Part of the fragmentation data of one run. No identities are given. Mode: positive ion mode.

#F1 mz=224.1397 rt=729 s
m/z	79.054	91.055	92.060	93.069	94.069	95.077	115.964	121.064	125.963	132.967	165.055	165.071	166.059	178.118
INTENSITY	14.5	90.3	24.2	100.0	17.4	11.4	13.1	68.1	16.0	14.8	94.3	33.1	14.0	16.2

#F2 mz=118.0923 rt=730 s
m/z	106.016	113.967	115.059
INTENSITY	91.4	65.7	100.0

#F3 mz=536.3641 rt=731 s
m/z	86.099	104.106	104.114	124.999	184.074	185.077	518.328	519.329	520.325	534.325
INTENSITY	5.3	6.0	7.8	10.4	74.4	6.2	100.0	28.0	4.2	5.1

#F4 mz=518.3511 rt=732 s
m/z	167.090	184.071	190.987	199.014	234.965	241.986	269.080	277.097	292.953	381.047	394.977	395.820	451.735	476.332
INTENSITY	26.7	100.0	30.0	26.7	25.8	27.5	28.3	35.0	34.2	30.8	27.5	39.2	25.8	30.0

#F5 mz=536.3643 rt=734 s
m/z	104.108	125.000	135.046	184.076	185.076	313.816	431.218	462.848	518.328	519.324	519.339	534.319	534.331	534.364
INTENSITY	35.7	9.9	4.5	100.0	5.5	7.2	8.2	5.5	84.8	6.7	13.3	29.1	28.9	5.6

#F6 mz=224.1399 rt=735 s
m/z	79.052	91.054	93.072	103.056	119.048	120.060	121.062	121.069	131.993	146.963	149.019	165.056	166.055	195.086
INTENSITY	11.2	25.1	76.0	13.9	27.5	9.1	32.3	21.3	10.4	10.1	17.9	100.0	20.5	9.1

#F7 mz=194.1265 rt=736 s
m/z	80.057	89.035	105.071	106.074	107.050	118.975	119.947	124.017	133.068	135.045	135.058	135.098	136.062	140.953
INTENSITY	8.1	7.9	11.9	7.6	63.4	7.9	7.9	10.7	43.4	100.0	28.2	8.6	9.9	11.9

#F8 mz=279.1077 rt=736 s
m/z	121.033	136.954	149.028	150.036	153.951	167.029	171.013	173.055	176.987	180.003	183.031	219.057	219.072	226.884
INTENSITY	18.4	27.0	46.4	20.7	17.1	16.8	14.1	28.0	54.9	19.7	20.1	100.0	21.7	22.0

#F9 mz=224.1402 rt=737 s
m/z	91.054	92.060	93.070	94.075	95.046	116.973	119.049	121.067	122.073	132.969	149.022	165.056	166.062	224.142
INTENSITY	41.7	18.9	67.6	9.8	9.5	9.5	13.1	33.4	9.1	13.5	11.0	100.0	11.8	23.4

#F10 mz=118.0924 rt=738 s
m/z	83.930	90.920	97.011	105.039	113.965	115.965
INTENSITY	59.5	35.7	61.9	64.3	38.1	100.0

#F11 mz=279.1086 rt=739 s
m/z	92.024	149.027	158.973	159.995	176.987	177.984	178.976	178.995	194.997	195.997	203.001	210.928	219.060	219.081
INTENSITY	24.2	100.0	27.7	21.6	90.8	25.5	45.9	23.4	29.0	25.5	27.7	26.0	58.4	19.0

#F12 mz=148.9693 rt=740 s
m/z	76.905	91.062	102.101	109.029	116.973	118.967	121.028	123.967	123.978	125.961
INTENSITY	12.8	13.8	8.3	24.8	100.0	22.9	28.4	96.3	22.9	20.2
